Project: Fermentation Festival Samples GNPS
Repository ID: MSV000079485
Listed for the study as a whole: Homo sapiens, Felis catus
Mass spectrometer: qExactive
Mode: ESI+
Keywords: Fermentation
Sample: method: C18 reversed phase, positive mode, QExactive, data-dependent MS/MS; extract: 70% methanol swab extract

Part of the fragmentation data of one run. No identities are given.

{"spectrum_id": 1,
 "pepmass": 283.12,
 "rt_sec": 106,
 "peak_list": [[265.1406,1.00],[247.1313,0.03]]}

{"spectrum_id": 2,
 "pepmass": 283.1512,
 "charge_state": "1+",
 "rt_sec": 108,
 "peak_list": [[283.1511,1.00],[265.1406,0.31]]}

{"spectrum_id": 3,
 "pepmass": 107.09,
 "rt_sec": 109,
 "peak_list": [[105.0702,1.00],[105.0450,0.13]]}

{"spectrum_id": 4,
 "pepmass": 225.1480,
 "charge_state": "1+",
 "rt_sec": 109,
 "peak_list": [[207.1378,1.00],[149.0960,0.82],[123.0805,0.78],[121.1011,0.49],[119.0856,0.36],[161.1326,0.34],[107.0858,0.33],[109.0649,0.32],[189.1265,0.31],[167.1061,0.29],[165.1273,0.28],[125.0961,0.28],[147.1166,0.27],[139.0754,0.27],[137.0966,0.23],[179.1422,0.22],[161.0959,0.22],[105.0700,0.21],[189.0907,0.20],[111.0806,0.18],[225.1482,0.18],[179.1062,0.17],[207.1006,0.16],[165.0906,0.16],[147.0800,0.15],[143.1066,0.15],[109.1013,0.14],[196.9035,0.14],[133.1007,0.12],[121.0651,0.12],[135.0807,0.11],[105.0338,0.11],[167.0702,0.11],[141.0907,0.11],[139.1117,0.11],[145.1012,0.07]]}

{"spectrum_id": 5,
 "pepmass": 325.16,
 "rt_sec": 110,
 "peak_list": [[325.1620,1.00],[307.1505,0.22],[261.0427,0.01],[293.0620,0.01],[123.0804,0.01],[161.1288,0.01],[112.9950,0.01]]}

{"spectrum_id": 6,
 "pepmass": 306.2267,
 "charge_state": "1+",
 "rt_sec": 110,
 "peak_list": [[207.1378,1.00],[149.0959,0.36],[225.1477,0.30],[101.0601,0.28],[143.1069,0.22],[243.1582,0.13],[241.0553,0.09],[125.0964,0.07],[139.0391,0.06],[167.1065,0.06],[189.1272,0.05],[109.1017,0.05],[140.0427,0.05],[161.1326,0.05],[123.0803,0.05],[190.9876,0.04],[153.0906,0.04],[234.0770,0.04],[198.9842,0.04]]}

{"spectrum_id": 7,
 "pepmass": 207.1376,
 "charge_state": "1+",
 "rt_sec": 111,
 "peak_list": [[149.0960,1.00],[207.1377,0.78],[123.0805,0.27],[107.0857,0.16],[189.1273,0.15],[165.1272,0.13],[147.1167,0.11],[161.1325,0.10],[119.0856,0.10],[121.1012,0.09],[105.0702,0.07],[161.0951,0.05],[109.0647,0.05],[137.0959,0.04],[147.0803,0.04],[161.0121,0.04],[133.1013,0.04],[189.0910,0.04],[135.1167,0.03],[155.9770,0.03],[196.9036,0.03],[171.1166,0.03]]}

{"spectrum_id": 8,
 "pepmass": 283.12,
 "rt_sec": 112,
 "peak_list": [[265.1406,1.00]]}

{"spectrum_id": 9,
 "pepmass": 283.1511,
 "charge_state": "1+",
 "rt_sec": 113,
 "peak_list": [[283.1508,1.00],[265.1406,0.32]]}

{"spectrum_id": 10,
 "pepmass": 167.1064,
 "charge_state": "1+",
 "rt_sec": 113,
 "peak_list": [[105.0338,1.00],[167.1064,0.86],[107.0858,0.79],[149.0959,0.66],[121.1012,0.52],[109.0650,0.42],[143.9747,0.19],[149.0595,0.17],[131.0853,0.16],[125.0963,0.14],[123.0804,0.13],[149.0231,0.12],[121.0648,0.11],[115.9701,0.10],[105.0702,0.10],[138.9854,0.10],[139.1114,0.07],[102.9706,0.07],[125.0598,0.06],[125.9860,0.05],[123.0440,0.03],[149.1324,0.03]]}

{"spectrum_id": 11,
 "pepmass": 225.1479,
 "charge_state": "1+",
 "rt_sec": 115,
 "peak_list": [[207.1377,1.00],[149.0959,0.82],[123.0805,0.61],[121.1012,0.45],[139.0752,0.34],[119.0856,0.32],[107.0858,0.28],[161.1322,0.24],[165.1271,0.24],[137.0958,0.24],[189.1271,0.22],[109.0651,0.21],[161.0959,0.21],[167.1065,0.19],[125.0962,0.19],[143.1064,0.18],[111.0805,0.18],[225.1477,0.18],[147.1166,0.18],[179.1428,0.17],[109.1017,0.16],[189.0910,0.14],[207.1011,0.13],[179.1068,0.13],[105.0703,0.13],[165.0901,0.13],[147.0802,0.12],[135.0803,0.12],[133.1008,0.10],[141.0907,0.09],[151.1116,0.09],[121.0648,0.09],[139.1118,0.08],[131.0856,0.08],[145.1010,0.08],[151.0754,0.08]]}

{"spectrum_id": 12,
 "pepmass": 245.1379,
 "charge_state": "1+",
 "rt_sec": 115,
 "peak_list": [[125.0961,1.00],[189.1119,0.77],[245.1377,0.52],[227.1270,0.27],[107.0857,0.22],[171.1011,0.21],[227.0596,0.15],[153.0907,0.13],[135.0802,0.12],[163.1112,0.09],[121.1009,0.08],[139.1115,0.07],[109.1013,0.06],[111.0806,0.05],[135.1167,0.03],[143.1064,0.03]]}

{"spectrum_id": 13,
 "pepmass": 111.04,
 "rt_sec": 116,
 "peak_list": [[111.0807,1.00],[111.0441,0.22]]}

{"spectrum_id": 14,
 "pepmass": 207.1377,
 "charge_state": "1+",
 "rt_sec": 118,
 "peak_list": [[149.0959,1.00],[207.1376,0.83],[107.0857,0.16],[189.1269,0.12],[123.0805,0.12],[165.1272,0.11],[161.0954,0.11],[119.0855,0.09],[147.1164,0.08],[161.0121,0.08],[147.0803,0.07],[121.1012,0.07],[105.0700,0.07],[161.1321,0.06],[189.0911,0.06],[137.0960,0.06],[133.1012,0.05],[131.0855,0.04],[109.0650,0.04],[155.9767,0.04],[135.0804,0.04]]}

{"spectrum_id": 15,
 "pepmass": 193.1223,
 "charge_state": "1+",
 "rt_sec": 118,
 "peak_list": [[133.1011,1.00],[147.1167,0.97],[193.1217,0.87],[105.0701,0.78],[135.0803,0.66],[175.1116,0.61],[169.9734,0.57],[119.0856,0.51],[107.0857,0.46],[161.0587,0.38],[147.0804,0.37],[141.9788,0.30],[118.9631,0.30],[133.0649,0.30],[165.1271,0.29],[157.1011,0.28],[151.1116,0.21],[175.0757,0.19],[149.0231,0.19],[109.0653,0.19],[165.0906,0.18],[119.0491,0.10],[109.1013,0.10],[131.0852,0.10],[121.0648,0.09],[149.0956,0.09],[123.0805,0.09],[175.1472,0.08],[135.1171,0.08],[129.0697,0.07],[111.0807,0.06],[147.0306,0.06],[111.0445,0.06],[160.0877,0.05],[117.0703,0.05],[107.9602,0.05]]}

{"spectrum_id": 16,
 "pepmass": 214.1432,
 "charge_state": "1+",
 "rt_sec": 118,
 "peak_list": [[155.1065,1.00],[214.1435,0.82],[154.1219,0.14],[109.1015,0.12],[107.0855,0.04],[137.0958,0.04],[179.1060,0.03],[161.0957,0.03]]}

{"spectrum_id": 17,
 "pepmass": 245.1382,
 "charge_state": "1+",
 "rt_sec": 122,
 "peak_list": [[125.0961,1.00],[189.1118,0.67],[245.1377,0.50],[227.1272,0.32],[171.1011,0.21],[107.0857,0.20],[227.0584,0.12],[135.0800,0.11],[163.1118,0.08],[153.0909,0.07],[109.0649,0.06],[121.1012,0.06],[143.1062,0.06],[199.0439,0.05],[111.0803,0.05],[109.1013,0.05],[167.1060,0.04],[139.1116,0.04],[116.9662,0.04]]}

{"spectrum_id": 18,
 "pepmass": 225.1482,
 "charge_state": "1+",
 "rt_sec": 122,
 "peak_list": [[207.1375,1.00],[123.0804,0.54],[149.0959,0.47],[139.0752,0.45],[121.1012,0.36],[137.0961,0.30],[107.0857,0.28],[119.0856,0.27],[165.1270,0.26],[161.1322,0.26],[189.1268,0.25],[125.0961,0.24],[189.0906,0.21],[225.1470,0.20],[111.0804,0.20],[147.1169,0.19],[167.1059,0.18],[161.0959,0.18],[179.1424,0.16],[109.0648,0.16],[105.0701,0.15],[207.1026,0.14],[179.1066,0.12],[143.1066,0.12],[109.1013,0.12],[133.1011,0.11],[127.0756,0.10],[147.0802,0.09],[121.0646,0.09],[165.0912,0.09],[145.1010,0.08],[141.0909,0.08],[135.0803,0.08],[131.0854,0.07],[107.0492,0.07],[101.0599,0.06]]}

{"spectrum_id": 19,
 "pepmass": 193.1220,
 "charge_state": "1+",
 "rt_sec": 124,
 "peak_list": [[147.1167,1.00],[105.0701,0.70],[175.1114,0.52],[133.1010,0.45],[193.1217,0.41],[119.0858,0.37],[107.0857,0.36],[157.1009,0.35],[161.0597,0.32],[133.0648,0.31],[169.9730,0.23],[147.0801,0.19],[135.0802,0.19],[119.0492,0.19],[135.1168,0.14],[165.1271,0.11],[175.0751,0.11],[151.1116,0.11],[141.9790,0.11],[131.0856,0.10],[121.0648,0.10],[109.1015,0.09],[142.0774,0.09],[160.0879,0.08],[123.0803,0.08],[137.0959,0.08],[109.0649,0.07],[151.0744,0.04],[175.1479,0.04],[129.0699,0.04],[118.9630,0.04],[149.0228,0.04],[165.0911,0.04],[147.0442,0.04],[175.0267,0.04],[107.9603,0.03]]}

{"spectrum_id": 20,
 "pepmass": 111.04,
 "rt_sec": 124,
 "peak_list": [[111.0807,1.00],[111.0445,0.20]]}

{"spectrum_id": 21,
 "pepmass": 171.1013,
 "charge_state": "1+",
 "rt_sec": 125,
 "peak_list": [[125.0961,1.00],[143.1065,0.65],[107.0858,0.60],[153.0907,0.24],[171.1014,0.14],[111.0442,0.08],[135.0802,0.08],[111.0807,0.08],[109.1015,0.04],[101.0965,0.04]]}

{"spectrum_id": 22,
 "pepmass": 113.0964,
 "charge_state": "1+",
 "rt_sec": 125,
 "peak_list": [[113.0962,1.00],[113.0598,0.58],[113.0232,0.16]]}

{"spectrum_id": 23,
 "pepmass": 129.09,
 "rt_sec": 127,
 "peak_list": [[111.0806,1.00],[129.0909,0.66],[101.0600,0.06],[111.0444,0.03]]}

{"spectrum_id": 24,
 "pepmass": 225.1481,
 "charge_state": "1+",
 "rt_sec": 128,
 "peak_list": [[207.1377,1.00],[149.0960,0.38],[123.0805,0.31],[137.0960,0.24],[189.1271,0.21],[121.1013,0.20],[165.1273,0.19],[119.0856,0.17],[125.0962,0.17],[107.0857,0.17],[111.0807,0.16],[161.0958,0.16],[161.1324,0.16],[167.1065,0.14],[179.1061,0.14],[147.1166,0.13],[225.1449,0.13],[109.0649,0.11],[207.1012,0.11],[133.1010,0.10],[105.0702,0.10],[189.0910,0.09],[179.1425,0.09],[135.0801,0.09],[139.0751,0.08],[121.0648,0.08],[109.1015,0.08],[147.0802,0.07],[143.1065,0.06],[165.0908,0.06],[127.0752,0.06],[171.1167,0.05],[141.0911,0.05],[101.0601,0.05],[123.1168,0.04],[125.0597,0.04]]}

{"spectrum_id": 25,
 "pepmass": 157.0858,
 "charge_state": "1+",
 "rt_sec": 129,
 "peak_list": [[111.0807,1.00],[157.0845,0.30],[139.0754,0.20],[121.0648,0.17],[129.0907,0.10],[139.1116,0.09],[121.1013,0.09],[142.0777,0.04],[103.0547,0.04]]}

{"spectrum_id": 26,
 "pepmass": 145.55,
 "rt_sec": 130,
 "peak_list": [[122.0194,1.00],[143.0014,0.11],[121.9662,0.07],[118.0654,0.06],[104.0089,0.04]]}

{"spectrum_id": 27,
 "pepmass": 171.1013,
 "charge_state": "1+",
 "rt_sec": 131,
 "peak_list": [[125.0961,1.00],[107.0857,0.66],[135.0803,0.11],[111.0807,0.10],[153.0908,0.09],[101.0966,0.08],[171.1006,0.05],[153.1270,0.04],[117.0695,0.04]]}

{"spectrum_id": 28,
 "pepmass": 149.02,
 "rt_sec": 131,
 "peak_list": [[105.0337,1.00],[149.0232,0.35],[107.0494,0.06],[121.0285,0.05]]}

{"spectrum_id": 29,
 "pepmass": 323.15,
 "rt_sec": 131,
 "peak_list": [[323.1463,1.00],[305.1350,0.14],[232.0700,0.02],[123.0420,0.01],[223.0939,0.01],[265.1034,0.01],[121.1014,0.01],[305.1698,0.01],[111.0806,0.01],[261.1458,0.01]]}

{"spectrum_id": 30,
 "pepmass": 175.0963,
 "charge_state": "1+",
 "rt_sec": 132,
 "peak_list": [[111.0806,1.00],[157.0857,0.72],[175.0962,0.67],[129.0910,0.26],[139.0747,0.17],[119.0856,0.11],[157.0167,0.06],[133.1007,0.05],[147.1172,0.05],[131.0858,0.04],[129.0703,0.04],[147.0798,0.03]]}

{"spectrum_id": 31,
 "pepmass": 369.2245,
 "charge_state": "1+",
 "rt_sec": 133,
 "peak_list": [[369.2246,1.00],[351.2138,0.11],[351.1758,0.04],[177.0541,0.01],[295.1515,0.01]]}

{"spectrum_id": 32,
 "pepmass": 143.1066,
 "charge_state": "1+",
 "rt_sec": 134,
 "peak_list": [[125.0961,1.00],[107.0857,0.39],[143.1066,0.14],[101.0963,0.07],[120.0237,0.03],[105.0701,0.03]]}

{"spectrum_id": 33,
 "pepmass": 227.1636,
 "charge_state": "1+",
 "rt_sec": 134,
 "peak_list": [[123.0805,1.00],[109.1014,0.91],[151.1116,0.81],[209.1532,0.51],[133.1011,0.38],[125.0961,0.35],[127.1117,0.34],[191.1426,0.27],[121.0285,0.26],[173.1323,0.24],[107.0857,0.23],[121.1012,0.23],[149.1324,0.22],[135.0803,0.19],[119.0856,0.16],[209.1176,0.16],[165.0542,0.13],[167.1427,0.11],[169.1224,0.11],[109.0650,0.11],[131.0854,0.11],[149.0960,0.10],[153.0908,0.10],[123.1168,0.10],[111.0807,0.10],[189.1116,0.10],[127.0752,0.09],[141.0909,0.09],[105.0701,0.09],[163.1115,0.09],[139.1116,0.07],[137.0957,0.07],[135.1167,0.06],[191.1068,0.05],[145.1010,0.05],[167.1071,0.04]]}

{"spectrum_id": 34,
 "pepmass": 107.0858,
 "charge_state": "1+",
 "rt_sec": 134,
 "peak_list": [[107.0858,1.00],[105.0701,0.38],[105.0453,0.04]]}

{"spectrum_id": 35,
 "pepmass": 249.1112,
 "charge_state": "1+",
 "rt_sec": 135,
 "peak_list": [[249.1113,1.00],[187.0751,0.22],[159.0802,0.22],[189.0908,0.11],[161.0960,0.11],[204.0779,0.11],[131.0855,0.11],[231.1018,0.09],[121.1012,0.08],[175.0963,0.06],[213.1116,0.06],[167.1064,0.06],[139.1116,0.05],[111.0806,0.05],[157.0649,0.05],[171.0802,0.05],[149.0958,0.05],[129.0702,0.05],[157.0856,0.04],[216.0776,0.04],[199.0753,0.03],[221.1163,0.03],[143.0855,0.03],[173.0595,0.03],[107.0857,0.03],[189.1270,0.03],[145.0645,0.02],[129.0179,0.02],[135.0804,0.02],[133.1009,0.02],[205.0856,0.02],[219.1008,0.02],[128.0618,0.02],[231.1214,0.02],[121.0647,0.02],[105.0339,0.02]]}

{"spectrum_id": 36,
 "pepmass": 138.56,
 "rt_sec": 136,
 "peak_list": [[115.9701,1.00],[114.9710,0.34],[121.1012,0.22],[121.0286,0.20],[111.0806,0.04],[111.0440,0.04]]}

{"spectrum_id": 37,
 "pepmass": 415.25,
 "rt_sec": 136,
 "peak_list": [[133.0858,1.00],[245.0692,0.35],[263.0796,0.23],[177.1118,0.11],[291.0337,0.07],[227.0583,0.06],[273.0222,0.06],[261.0417,0.04],[131.0702,0.04]]}

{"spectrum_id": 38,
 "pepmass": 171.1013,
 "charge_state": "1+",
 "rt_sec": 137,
 "peak_list": [[125.0961,1.00],[107.0857,0.72],[111.0808,0.10],[135.0804,0.10],[101.0964,0.05],[153.0904,0.05],[117.0697,0.04],[171.1006,0.04]]}

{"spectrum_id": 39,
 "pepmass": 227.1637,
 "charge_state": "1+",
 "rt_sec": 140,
 "peak_list": [[109.1014,1.00],[151.1116,0.83],[123.0805,0.68],[209.1534,0.51],[125.0961,0.48],[127.1117,0.34],[133.1011,0.29],[191.1427,0.29],[121.1012,0.28],[173.1323,0.25],[107.0857,0.23],[149.1323,0.23],[165.0544,0.15],[189.1120,0.13],[127.0754,0.13],[135.0804,0.12],[167.1428,0.12],[169.1220,0.12],[121.0285,0.11],[119.0857,0.11],[139.1115,0.10],[153.0908,0.10],[163.1116,0.09],[131.0856,0.09],[149.0962,0.09],[135.1167,0.09],[109.0650,0.08],[123.1167,0.08],[137.0960,0.08],[111.0807,0.08],[141.0907,0.07],[191.1065,0.07],[105.0703,0.07],[209.1190,0.07],[145.1011,0.06],[116.9665,0.06]]}

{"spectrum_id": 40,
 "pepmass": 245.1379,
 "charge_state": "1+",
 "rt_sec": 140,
 "peak_list": [[125.0961,1.00],[189.1119,0.68],[245.1378,0.42],[227.1274,0.28],[107.0858,0.19],[171.1013,0.18],[227.0587,0.11],[135.0803,0.10],[153.0909,0.09],[121.1012,0.08],[163.1115,0.06],[143.1062,0.05],[109.1014,0.05],[139.1118,0.04],[123.0806,0.04],[199.0444,0.03]]}
